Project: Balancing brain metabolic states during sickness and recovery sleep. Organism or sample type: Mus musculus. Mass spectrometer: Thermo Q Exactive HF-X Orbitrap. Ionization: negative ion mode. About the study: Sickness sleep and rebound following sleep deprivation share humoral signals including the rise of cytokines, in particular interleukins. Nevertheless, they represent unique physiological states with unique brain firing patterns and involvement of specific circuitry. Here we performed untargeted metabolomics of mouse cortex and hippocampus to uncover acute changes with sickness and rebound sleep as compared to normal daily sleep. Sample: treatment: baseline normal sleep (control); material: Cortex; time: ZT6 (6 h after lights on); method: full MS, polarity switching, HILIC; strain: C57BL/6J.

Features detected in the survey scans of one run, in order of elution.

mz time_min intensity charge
226.012 6.56 3.5e5 -
128.035 6.58 4.6e6 -
112.985 6.58 7.9e5 -
85.029 6.58 7.8e5 -
102.056 6.58 7.6e5 -
135.030 6.60 3.7e6 -
165.019 6.60 1.6e6 -
174.956 6.60 1.0e6 -
93.001 6.60 1.0e6 -
187.097 6.60 7.7e5 -
372.970 6.60 7.4e5 1
98.967 6.61 3.7e6 -
107.036 6.63 6.2e5 -
132.057 6.63 3.8e5 -
222.098 6.63 3.5e5 -
258.075 6.69 3.5e5 -
165.019 6.71 1.9e6 1
196.065 6.71 1.7e6 -
174.956 6.71 1.2e6 -
89.024 6.73 1.7e6 -
166.994 6.73 1.3e6 -
93.045 6.73 3.7e5 -
147.030 6.75 2.0e6 -
187.097 6.75 1.1e6 1
316.981 6.76 4.7e5 -
239.003 6.76 4.6e5 -
84.009 6.78 1.2e6 -
107.036 6.78 5.7e5 -
267.073 6.78 4.7e5 -
132.057 6.78 3.5e5 -
197.808 6.80 3.1e6 -
195.811 6.80 2.2e6 -
199.805 6.80 1.4e6 -
93.001 6.80 8.5e5 -
76.970 6.80 8.0e5 -
198.954 6.80 3.6e5 -
173.009 6.82 4.7e6 1
203.083 6.82 1.6e6 1
174.957 6.82 1.3e6 -
330.919 6.82 7.3e5 1
94.990 6.82 4.0e5 -
246.057 6.84 4.1e6 1
142.998 6.84 8.7e5 -
134.895 6.84 6.7e5 -
130.957 6.84 5.0e5 -
232.924 6.84 4.1e5 -
208.934 6.86 3.4e6 -
208.986 6.86 2.9e6 1
196.065 6.86 2.2e6 1
181.029 6.86 1.4e6 1
242.078 6.86 1.1e6 1
145.014 6.86 8.7e5 -
256.059 6.86 8.2e5 1
92.928 6.86 7.6e5 -
312.908 6.86 7.2e5 -
226.012 6.86 6.8e5 -
215.033 6.86 6.8e5 -
99.009 6.86 6.1e5 -
278.055 6.86 5.6e5 -
286.912 6.86 5.6e5 -
189.004 6.86 5.4e5 -
178.054 6.86 5.1e5 -
209.934 6.86 3.4e5 -
210.931 6.88 1.3e6 -
258.921 6.88 5.9e5 -
132.868 6.88 3.6e5 -
189.040 6.88 3.5e5 -
138.020 6.93 3.8e6 -
121.029 6.95 4.7e6 -
143.108 6.95 3.3e6 -
243.062 6.95 1.1e6 1
115.040 6.95 1.0e6 -
76.970 6.95 8.3e5 -
96.977 6.95 6.5e5 -
116.072 6.99 8.1e5 -
84.009 7.01 1.2e6 -
73.029 7.03 2.6e6 -
172.958 7.03 1.2e6 -
173.009 7.03 1.0e6 -
135.045 7.03 2.8e5 -
157.123 7.05 4.7e6 -
317.099 7.05 7.5e5 1
123.902 7.05 3.4e5 -
121.029 7.07 4.4e6 -
143.108 7.07 3.4e6 -
252.066 7.07 8.5e5 1
96.977 7.07 6.6e5 -
101.061 7.09 4.5e6 -
138.020 7.09 3.9e6 -
95.980 7.09 1.1e6 1
173.009 7.09 1.1e6 -
168.050 7.09 6.4e5 -
192.088 7.09 4.4e5 -
154.947 7.09 3.2e5 -
242.080 7.09 3.0e5 -
116.072 7.10 4.2e6 1
85.029 7.10 9.6e5 -
151.040 7.12 7.2e5 -
87.045 7.14 3.6e6 -
172.958 7.16 1.6e6 -
